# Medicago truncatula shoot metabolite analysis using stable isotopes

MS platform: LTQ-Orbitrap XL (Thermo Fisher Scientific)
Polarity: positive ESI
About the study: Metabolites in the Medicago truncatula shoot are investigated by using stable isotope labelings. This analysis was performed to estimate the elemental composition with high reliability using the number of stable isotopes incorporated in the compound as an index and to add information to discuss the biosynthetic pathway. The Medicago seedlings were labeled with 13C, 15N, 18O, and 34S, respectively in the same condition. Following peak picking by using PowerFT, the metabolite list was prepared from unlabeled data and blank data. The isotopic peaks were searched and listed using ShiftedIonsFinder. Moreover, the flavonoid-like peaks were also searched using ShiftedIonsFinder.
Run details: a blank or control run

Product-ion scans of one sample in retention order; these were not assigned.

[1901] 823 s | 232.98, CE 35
m/z	Height
191.91	999
209.89	342
191.21	210
217.96	165
193.00	110
194.92	76
177.00	53
153.13	49
171.22	44
174.22	44
210.91	39
215.10	39

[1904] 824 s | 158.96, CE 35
m/z	Height
96.93	999
90.99	187
114.99	186
116.96	159
117.92	154
128.95	81
138.26	73
131.02	68
113.01	65
141.02	65
106.97	58
146.81	53
114.09	50
72.01	39
147.47	34
100.96	31

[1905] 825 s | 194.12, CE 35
m/z	Height
152.89	999
135.10	374
176.11	149
138.11	145
58.05	82
179.03	63
170.90	56
162.08	56
166.13	47
176.91	37
193.95	35
131.05	31
136.13	30

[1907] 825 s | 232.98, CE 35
m/z	Height
191.81	999
209.91	265
217.97	145
193.03	100
194.92	70
174.20	38
171.09	35
177.07	31
209.18	31
153.03	31
215.05	30

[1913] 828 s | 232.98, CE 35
m/z	Height
191.93	999
209.84	331
191.31	181
217.94	148
192.95	108
195.08	66
176.92	44
153.05	42
174.24	39
215.04	39
171.20	39
210.85	35
187.10	31

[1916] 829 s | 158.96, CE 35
m/z	Height
96.99	999
91.04	210
115.00	197
118.01	158
116.97	134
129.01	125
141.01	92
112.93	79
131.04	75
114.07	70
146.89	69
106.99	61
138.01	40
72.03	36

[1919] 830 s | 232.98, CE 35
m/z	Height
191.92	999
209.82	331
217.97	173
191.29	170
192.91	111
195.01	73
174.21	53
176.99	52
153.15	38
210.87	38
215.15	37
171.18	35

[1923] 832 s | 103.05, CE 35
m/z	Height
81.80	999
59.94	939
90.75	701
85.06	31

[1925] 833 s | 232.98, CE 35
m/z	Height
191.90	999
209.88	308
191.30	169
217.94	163
193.00	106
194.95	68
176.94	53
215.09	47
174.20	44
171.26	43
153.13	40
210.92	35
186.98	35

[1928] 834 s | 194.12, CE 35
m/z	Height
135.04	999
152.91	681
58.06	233
176.09	88
138.18	59
162.24	43
179.08	33

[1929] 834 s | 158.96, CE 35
m/z	Height
96.89	999
114.95	193
90.94	184
116.99	165
117.90	117
128.99	93
106.90	79
140.93	74
131.02	72
112.98	70
138.17	61
146.84	45
114.00	40
77.08	31

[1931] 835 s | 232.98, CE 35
m/z	Height
191.98	999
209.88	282
191.34	186
217.97	170
192.95	102
194.90	73
176.97	49
174.20	46
209.16	46
215.15	42
171.23	42
153.14	37
210.89	36
187.16	32
